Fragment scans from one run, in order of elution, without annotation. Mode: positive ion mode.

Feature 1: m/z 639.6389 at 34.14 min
strong (>30%): 264.3160 265.2791 266.2891 604.6191
medium (5-30%): 250.2411 251.1441 252.2500 253.2141 267.2160 339.3151 340.2701 356.2811 583.4521 591.6300 603.7921 621.5731
weak (<5%): 97.0581 123.0881 282.2321 285.3400 357.2510 586.4840

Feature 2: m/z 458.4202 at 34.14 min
strong (>30%): 127.1330 203.0370 308.2201
medium (5-30%): 57.0240 71.0960 74.0110 88.0690 133.1471 137.0111 153.1230 180.8390 181.2040 185.0890 199.0421 217.1900 261.1720 315.2340 346.3670 357.9140 384.8130 402.3080 440.3771

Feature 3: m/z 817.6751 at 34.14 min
strong (>30%): 184.0331
medium (5-30%): 185.0130 186.0361 658.7111
weak (<5%): 86.0130 87.0721 125.0161 182.1320 758.5720 817.6641

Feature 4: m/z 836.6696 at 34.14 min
strong (>30%): 184.1181
medium (5-30%): 86.0860 653.6760 777.6331
weak (<5%): 124.9610 146.8701 185.0450 186.1380 652.5301

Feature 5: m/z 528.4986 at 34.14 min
strong (>30%): 104.1431 184.0280
medium (5-30%): 511.4081
weak (<5%): 59.9451 71.0220 202.0360 257.9980 346.2600 417.1711 452.2111

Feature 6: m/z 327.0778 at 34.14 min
strong (>30%): 221.0871 238.9841
medium (5-30%): 56.9620 72.9880 98.9510 153.0490 154.1000 225.0150 234.0941
weak (<5%): 83.1040 91.0540 95.1181 102.0611 122.9871 149.1040 227.1360 229.9551 238.1240 251.1340 252.1360 276.0681 311.1470

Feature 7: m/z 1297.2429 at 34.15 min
strong (>30%): 658.6490 659.6350 660.7590 661.6800
medium (5-30%): 660.3630
weak (<5%): 268.2961 427.2971 439.2421 547.7880 597.7701 612.7950 642.7950 716.4800 719.6150 749.7590 854.9291 1059.5640

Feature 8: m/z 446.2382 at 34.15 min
strong (>30%): 98.9581 203.1120 359.9641
medium (5-30%): 71.0291 72.9390 74.0231 91.0650 139.1541 149.0610 150.0121 166.9550 167.9930 185.0500 204.1490 205.0421 222.9851 225.0550 268.9710 325.9090 341.9620 343.9940 359.0580

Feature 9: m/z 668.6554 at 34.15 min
strong (>30%): 282.3420 650.7141 668.6640
medium (5-30%): 264.2240 300.3030 318.2380 368.2901 368.6770 544.4651 570.5810 632.7200 650.3461 651.1871
weak (<5%): 74.1040 81.0130 95.0320 123.0870 265.1670 311.2240 612.2740 614.7520 633.5460

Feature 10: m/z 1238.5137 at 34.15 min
strong (>30%): 264.1991 280.2190 397.6760 426.9400 451.7090 496.7771 530.5970 538.7420 570.7160 620.4490 620.9100 952.4010 1038.4420 1054.2710
medium (5-30%): 378.2500 382.4280 450.2901 454.8631 477.8410 514.4720 607.0721 665.0740

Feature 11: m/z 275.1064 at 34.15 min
strong (>30%): 105.0630 123.0870 197.0621 257.1170
medium (5-30%): 56.9271 81.0141 83.0701 95.0810 111.1011 121.1450 133.1631 135.1060 147.1730 148.9970 161.0780 163.1691 165.1170 173.0231 175.0890 177.1380 186.8891 201.0960

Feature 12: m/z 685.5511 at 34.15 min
strong (>30%): 570.5671
medium (5-30%): 123.1280 221.0750 225.0090 239.1400 340.7130 355.0131 356.0700 358.9940 360.0260 429.9840
weak (<5%): 97.0821 149.1650 167.0041 184.0640 226.0200 272.7060 284.9881 338.9271 412.2700 428.9860 485.1891

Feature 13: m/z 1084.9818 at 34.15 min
strong (>30%): 449.3730 658.6740
medium (5-30%): 104.0560 177.9851 183.9451 449.8280 490.8020 508.0690 659.4951 662.2000
weak (<5%): 193.0351 292.2620 293.1660 326.6610 337.3120 501.9450 550.2640 632.1840 741.5710 749.6420 773.2180 901.5820

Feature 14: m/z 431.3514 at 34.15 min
strong (>30%): 72.9770 91.0420 165.0281 167.0290 360.9140
medium (5-30%): 56.9430 71.0401 81.0820 94.9911 133.0331 149.0451 150.9620 163.0870 177.0460 192.9720 207.1070 217.0601 221.0221 227.0491 342.7410 361.3230 413.1770

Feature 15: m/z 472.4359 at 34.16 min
strong (>30%): 74.0491 102.0970 231.2151 356.9490 384.9231
medium (5-30%): 71.0431 108.9821 142.9681 179.0840 181.0950 202.0590 213.1131 233.9300 285.1830 375.0140 401.1030 403.6831 408.9660 419.1501 427.4790 437.2281 454.2480

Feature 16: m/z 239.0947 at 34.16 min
strong (>30%): 158.0790 222.1180
medium (5-30%): 54.9450 56.9350 73.0690 73.8960 81.0810 92.0930 95.1070 100.0020 105.0370 106.0290 120.0451 124.1681 134.0710 139.0510 141.9670 177.1540 180.0051 183.1360 183.9400 197.9601

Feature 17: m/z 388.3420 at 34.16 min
strong (>30%): 111.0571 129.0720 147.0790
medium (5-30%): 56.9830 71.0280 72.9840 91.0310 101.0900 223.0881 225.9340 226.9770 227.9901 238.9901 241.0490 285.0190 355.0021 388.3390
weak (<5%): 109.0361 222.0591 225.1070 230.1120 301.9750

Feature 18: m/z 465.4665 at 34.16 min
strong (>30%): 56.9551 69.0000 70.9571 82.9841 109.0551 135.0310 191.1070 209.1740 353.7220 359.9411 360.9231 361.9190 432.1390
medium (5-30%): 81.1110 97.0471 123.0861 149.0690 157.0661 171.0970 251.1130 344.1750 423.7290

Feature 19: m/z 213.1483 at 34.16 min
strong (>30%): 54.9970 56.9930 69.0880 95.1330 96.9830 99.0900 111.0891 141.0630 157.0590
medium (5-30%): 67.0050 70.9280 81.0170 107.0980 121.0271 124.9891 126.0400 135.0830 139.0370 152.8981 167.1840 185.1140 195.0410

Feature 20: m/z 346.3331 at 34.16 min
strong (>30%): 56.9350 66.9990 69.0880 83.0070 87.0650 97.0950 98.9940 108.0120 121.0720 135.1410 199.0890 213.1631
medium (5-30%): 55.0030 62.0780 81.0350 84.9890 107.0330 112.1130 136.9601 184.0331 236.2371 290.0651

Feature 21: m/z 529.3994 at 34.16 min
strong (>30%): 104.0761 184.1201
medium (5-30%): 511.3570
weak (<5%): 80.9971 258.1680 346.2661 417.2910 452.2751 473.2220 510.9670

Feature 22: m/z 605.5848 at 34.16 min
strong (>30%): 264.2610 299.3280 346.3820 570.5920
medium (5-30%): 71.0011 80.9700 95.0431 123.0540 135.1490 225.2490 265.2730 282.3040
weak (<5%): 66.9701 92.9941 109.0540 120.8890 122.1171 236.0490 237.1490 272.2721 571.2810 587.6130

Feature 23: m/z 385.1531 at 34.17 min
strong (>30%): 223.0180 225.0320 226.0100 227.0661 238.9920 241.0430
medium (5-30%): 73.0310 91.0590 92.9790 149.0331 150.9670 166.9020 221.0231 222.1470 229.0230 240.1220 296.9780 297.2850 298.0930 299.0580 301.1270 331.1030

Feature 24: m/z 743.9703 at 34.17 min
strong (>30%): 412.7760 454.8640 496.8710 511.9601 538.9661 620.8541 743.9720
medium (5-30%): 184.0330 354.9220 356.7191 384.8430 399.8360 400.8730 426.8011 428.0050 470.1281 483.8291 510.9380 525.9330 538.4470 579.1870 658.4410

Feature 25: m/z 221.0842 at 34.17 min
strong (>30%): 148.9881
medium (5-30%): 57.0021 72.9830 75.0670 91.0480 93.0780 177.0470 195.0870 209.0701
weak (<5%): 44.9820 69.0090 74.0970 81.0420 82.9870 95.0440 107.1390 109.0640 121.0871 139.0260 163.0270 181.0250 205.0561

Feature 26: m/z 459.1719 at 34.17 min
strong (>30%): 90.9520 148.9850 158.9890 167.1130 221.1080 222.1611 225.1280 226.1040 239.0661 240.0741 299.1800 300.0421 383.3401
medium (5-30%): 73.0310 149.9030 221.8170 226.9370 282.0400 285.9810 295.1690 296.1360 370.0560

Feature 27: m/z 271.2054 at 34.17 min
strong (>30%): 56.9610 147.0370 228.9390
medium (5-30%): 55.0150 69.0150 71.0841 82.9360 88.0840 95.1131 99.0330 101.1230 109.1260 121.1201 123.0950 130.0640 142.0260 183.2231 197.0180 211.0970 213.0711 215.0891 253.1930

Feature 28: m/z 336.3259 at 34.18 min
strong (>30%): 55.0210 56.9690 68.9790 71.0160 81.0070 83.0150 89.0150 95.0650 97.1140 111.0540 114.1330 121.0660 125.1001 132.9880 135.0711 137.0041 140.1151 149.0970 301.2450 318.0720 319.2530
medium (5-30%): 85.0840

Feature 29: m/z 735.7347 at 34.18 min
strong (>30%): 184.0670
medium (5-30%): 185.0660 264.3250
weak (<5%): 124.9060 185.8870 462.3181 618.7680 657.8590

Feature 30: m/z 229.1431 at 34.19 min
strong (>30%): 68.9320 100.0691
medium (5-30%): 55.0451 56.9240 67.0500 83.0340 88.0431 94.9960 96.9821 105.0361 107.9790 109.1461 114.0450 115.1070 147.1040 151.0870 211.1930
weak (<5%): 71.0641 72.9770 80.9501 154.9430 183.0840

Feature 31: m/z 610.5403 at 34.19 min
strong (>30%): 311.1910 313.1901 337.3030 355.0610 575.5690
medium (5-30%): 70.9650 72.9400 83.0350 91.0131 95.0320 221.0371 238.9860 265.2870 284.7570 285.0920 298.8940 299.2020 346.3951 426.9260 442.1590 489.2050 511.0960

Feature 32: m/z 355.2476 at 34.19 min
strong (>30%): 73.0411 91.0031 285.0220
medium (5-30%): 56.9670 75.0030 109.0330 147.1361 149.0490 165.0510 175.0210 221.0580 249.1990 267.1381 268.9600 277.1981
weak (<5%): 66.9940 95.0180 137.0200 151.0280 179.0721 193.1410 231.2411

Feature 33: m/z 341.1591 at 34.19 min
strong (>30%): 73.0380 91.0930 99.0270 325.0070
medium (5-30%): 54.9000 57.0551 71.0620 80.9520 83.1020 85.0470 95.0961 109.0060 323.2430
weak (<5%): 67.0100 69.0301 111.1060 119.0070 161.1060 177.0750 269.2380 285.2120 299.2300

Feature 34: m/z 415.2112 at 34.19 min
strong (>30%): 119.0620 120.0390
medium (5-30%): 91.0150 110.9510 345.0710 345.7810 346.2160
weak (<5%): 56.9520 73.0860 85.0451 92.0440 98.9790 100.9481 107.1370 123.1240 129.1621 132.9411 136.0081 151.0280 216.1091 255.0480 275.0700

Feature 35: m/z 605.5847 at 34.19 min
strong (>30%): 266.2350 299.2560 300.2480 346.2450 347.3401 571.5521
medium (5-30%): 82.9751 86.0470 95.1110 109.0390 111.0530 265.2430 284.2281 570.5250 571.9980 588.6850
weak (<5%): 80.8940 109.9731 244.1530 253.2730 282.1031 431.8490

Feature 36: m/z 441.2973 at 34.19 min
strong (>30%): 99.0611 352.0760
medium (5-30%): 56.9841 81.0201 95.0601 97.1161 111.0920 158.9480 265.1630 381.2880 385.1381
weak (<5%): 69.0160 71.0190 84.9881 101.0880 121.0390 123.0180 135.1491 153.0721 181.0580 341.3591 423.0591

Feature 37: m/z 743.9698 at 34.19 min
strong (>30%): 184.0000 286.2760
medium (5-30%): 414.7460 456.7820 471.9271 512.6971 513.8691 528.0200 540.6780 540.9921 622.8521
weak (<5%): 185.0370 386.9200 426.8640 443.7120 486.8891 498.9280 514.5280 604.4940 623.2650 704.0360 728.5270

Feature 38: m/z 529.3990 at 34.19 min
strong (>30%): 104.0550 184.0331
medium (5-30%): 105.0850 185.0080 369.3690 495.1841 512.4720
weak (<5%): 59.9020 86.0510 88.0511 123.0850 126.8750 210.1140 245.9560 258.2570 397.1310 451.0350 488.1280 495.5670 512.0681 512.8190 513.4070

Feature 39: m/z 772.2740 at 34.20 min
strong (>30%): 184.0450 314.3820 315.3640 592.5410 716.6080
medium (5-30%): 86.0580 146.8920 185.0860 355.7300 425.8281 467.7250 509.8290 541.8810 570.5860 577.9150 604.9100 714.9730
weak (<5%): 221.0420 314.0110 514.0090 514.5540 551.8950

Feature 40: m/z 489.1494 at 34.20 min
strong (>30%): 104.9990 123.0451 377.1811 401.1901 411.0970
medium (5-30%): 71.0171 72.9940 75.0800 119.1250 119.9890 149.1890 167.0091 186.9770 233.2400 325.9180 393.0750 400.7600 411.4120 418.9850 419.4010 453.2640 471.0580

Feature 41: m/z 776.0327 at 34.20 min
strong (>30%): 315.3430 316.2360 384.8181 426.8580 468.9230 483.8640 510.8871 514.7921 542.9150 578.8670 605.9680 715.9120
medium (5-30%): 184.0921 356.7331 399.7501 441.7280 442.1651 467.8061 526.8140 552.9750 591.8890 592.4401

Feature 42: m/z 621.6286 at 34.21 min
strong (>30%): 265.3110 266.3120
medium (5-30%): 250.2370 251.2560 267.1650 282.2531 283.1920 284.1591 285.2440 355.3710 357.8800 385.8641 413.9571 428.6940 442.6710 455.9930 497.8690 512.9620 515.8041 539.7350 540.1310 603.7971

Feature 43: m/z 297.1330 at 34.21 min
strong (>30%): 73.0120 225.0440 227.0851
medium (5-30%): 56.9261 68.9480 71.0041 74.9380 81.0410 83.0420 91.0561 93.0630 95.0701 97.0711 111.0020 121.0720 133.0331 199.0450 225.9070 229.1340 279.3150 281.0641 283.0211

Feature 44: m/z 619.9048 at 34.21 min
strong (>30%): 264.2810 265.2621
medium (5-30%): 250.2560 251.2730 252.2810 253.2910 282.2390 283.2650 601.6661
weak (<5%): 95.0280 121.1340 268.2581 355.3880 411.7360 426.8130 429.7541 453.7970 468.8070 471.8890 495.8960 510.8680 589.6490

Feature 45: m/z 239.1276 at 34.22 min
strong (>30%): 73.0511 91.0380 221.0831
medium (5-30%): 44.9391 57.0051 71.0240 80.9731 89.0420 95.1061 97.0440 105.0370 109.0430 119.1150 121.0820 122.8630 123.1640 133.1780 149.1240 154.8550 164.9110 182.9901 211.2050

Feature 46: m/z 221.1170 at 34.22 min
strong (>30%): 73.0350 74.0510 91.0011 92.0080
medium (5-30%): 56.9571 58.0510 87.0480 94.8940 96.0320 138.0280 162.0431 165.0230 166.0260 180.1060 203.9160 208.0251
weak (<5%): 75.0630 135.9600 136.9681 176.0211 179.1471 194.0991

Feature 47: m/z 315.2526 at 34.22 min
strong (>30%): 54.9710 56.9510 81.0530 91.0591 121.1130 139.1301 149.0470 203.0231 226.0730
medium (5-30%): 68.9681 92.0280 93.0481 95.0850 97.0340 109.0930 111.1340 150.0611 150.9671 159.1260 185.0150 225.0310 227.0380

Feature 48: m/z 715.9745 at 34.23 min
strong (>30%): 384.7621 426.7810 468.8510 483.8810 510.9431 542.8980 579.0770 605.9930
medium (5-30%): 398.8300 399.7990 400.7190 425.8630 427.2381 441.9211 472.7110 484.8511 514.7200 515.1370 515.8140 563.9480 564.8071 591.8290

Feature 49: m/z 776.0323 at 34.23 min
strong (>30%): 386.8361 428.7111 470.8030 513.0261 516.8040 544.9590 554.9190 580.8380 608.0810 718.0040
medium (5-30%): 184.1391 400.9061 401.8750 402.7281 427.7010 442.8210 443.8300 481.9330 485.9471 527.9090 528.9041 529.2200

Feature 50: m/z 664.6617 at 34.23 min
strong (>30%): 496.3210 497.3070 647.7001
medium (5-30%): 281.2900 298.3270 299.2361 316.3921 440.2370 457.8310 472.7480 499.8651 514.8260 541.9000 552.3190 553.2791 609.4730 623.8301 624.1700 629.7290
weak (<5%): 495.2300 608.3060 648.3080

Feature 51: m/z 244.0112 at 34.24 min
strong (>30%): 54.9370 83.0810
medium (5-30%): 56.9240 72.9801 84.9630 94.9940 112.0250 113.9520 139.1830 159.9191 170.1890 188.0270 198.1890 216.0260 226.0821
weak (<5%): 69.0260 80.9940 100.0440 110.9951 129.9831 169.0450 184.0690

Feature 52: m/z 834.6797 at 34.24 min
strong (>30%): 184.0381
medium (5-30%): 651.6221 775.6221
weak (<5%): 125.0550 146.9910 629.6450 650.6910

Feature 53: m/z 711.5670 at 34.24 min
strong (>30%): 570.6710
medium (5-30%): 325.2841 343.1941 543.4870 599.4560 655.5120
weak (<5%): 81.0730 134.9050 225.2580 342.6951 352.9160 359.0651 439.5120 488.4570 528.4760 587.6260 601.6820 602.0130 652.4020 652.7410 655.9110 678.6700

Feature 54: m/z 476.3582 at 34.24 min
strong (>30%): 149.0511 166.9670 221.1241 225.0231 239.0090 295.0941 298.9390 369.0960
medium (5-30%): 72.9250 91.0360 227.0401 281.0351 313.1010 355.0351 381.3330
weak (<5%): 116.9840 158.9700 223.0920 229.0250 283.1010 284.9010 285.2200

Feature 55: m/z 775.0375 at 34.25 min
strong (>30%): 314.2910 315.3430
medium (5-30%): 184.1071 239.1370 383.8640 425.7380 440.8680 467.8120 509.7990 513.9031 541.9230 578.0261 604.9930 714.9750
weak (<5%): 221.1570 300.9991 467.0520 483.0100 510.2860 514.8990 525.9351 536.9291

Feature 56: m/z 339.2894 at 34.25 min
strong (>30%): 56.9891 69.0801 71.0410 81.0001 83.0661 97.0811 109.0640 111.1360 135.0740 149.0690 283.1841 304.3160 322.3850
medium (5-30%): 54.9620 84.0820 98.0820 100.0220 121.0700 123.1590 125.0691 150.0830 163.1240

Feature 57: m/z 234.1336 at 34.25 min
strong (>30%): 110.9960 154.9821 173.0661 217.1280 234.1331
medium (5-30%): 42.9170 54.9610 56.9911 71.0920 83.0201 85.0350 89.0880 93.0201 99.0321 100.9851 122.0471 129.0430 178.0370 192.1201 199.0510 206.1180 216.2090

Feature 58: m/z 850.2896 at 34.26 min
strong (>30%): 184.1060 221.1270 239.0941
medium (5-30%): 149.1020 167.0570 222.1330 223.1690 225.0181 226.0250 226.9720 228.9480 239.9070 241.0271 295.1181 297.1250 299.0000 300.0941 300.8151 355.0121 369.2030 371.1960 372.0551

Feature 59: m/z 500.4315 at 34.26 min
strong (>30%): 74.0741
medium (5-30%): 102.0940 185.1780 203.1201 444.1890
weak (<5%): 56.9710 117.1321 138.9740 174.8910 187.1110 283.3210 293.2030 316.2891 324.3540 356.7111 357.3330 359.2081 372.6941 384.7990 429.1940 440.2730 458.2500

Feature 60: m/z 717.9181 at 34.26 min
strong (>30%): 184.0070 428.9000 512.8651
medium (5-30%): 384.8860 385.7231 386.7820 400.7771 443.8940 444.2000 468.6761 470.9350 484.8920 485.7521 495.8850 516.8030 523.7700 544.9820 566.1780 566.9050 580.9850 593.8700 607.9410

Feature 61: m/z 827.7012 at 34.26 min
strong (>30%): 184.1001
medium (5-30%): 264.1990 265.2220
weak (<5%): 83.1180 124.9460 185.0660 252.2630 282.2840 285.1530 337.6660 362.4151 443.2820 616.8091 629.5620 631.6130 644.6350 647.5740 647.9211 709.9710 716.9531 768.5361 809.7651

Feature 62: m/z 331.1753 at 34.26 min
strong (>30%): 98.9380
medium (5-30%): 56.9801 69.0840 71.0170 80.9790 83.0650 85.0181 91.0201 95.0490 107.9920 137.1270 149.0010 175.0741 176.9760 191.2161 228.7780 229.0860 242.0721 257.1880 270.9120 271.2650 313.1671

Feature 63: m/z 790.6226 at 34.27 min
strong (>30%): 184.0540
medium (5-30%): 86.1150 185.0320 186.1020 731.5510
weak (<5%): 102.1210 125.0640 187.0080 607.4720 607.8870 649.6901 666.7760

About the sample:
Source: Homo sapiens
Mass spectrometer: Orbitrap Eclipse
Material: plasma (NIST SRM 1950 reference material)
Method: MS/MS in quadrupole linear ion trap
Study: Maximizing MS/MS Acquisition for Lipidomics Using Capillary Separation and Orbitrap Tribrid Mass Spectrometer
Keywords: lipidomics, nanoLC, tribrid instrument
Accession: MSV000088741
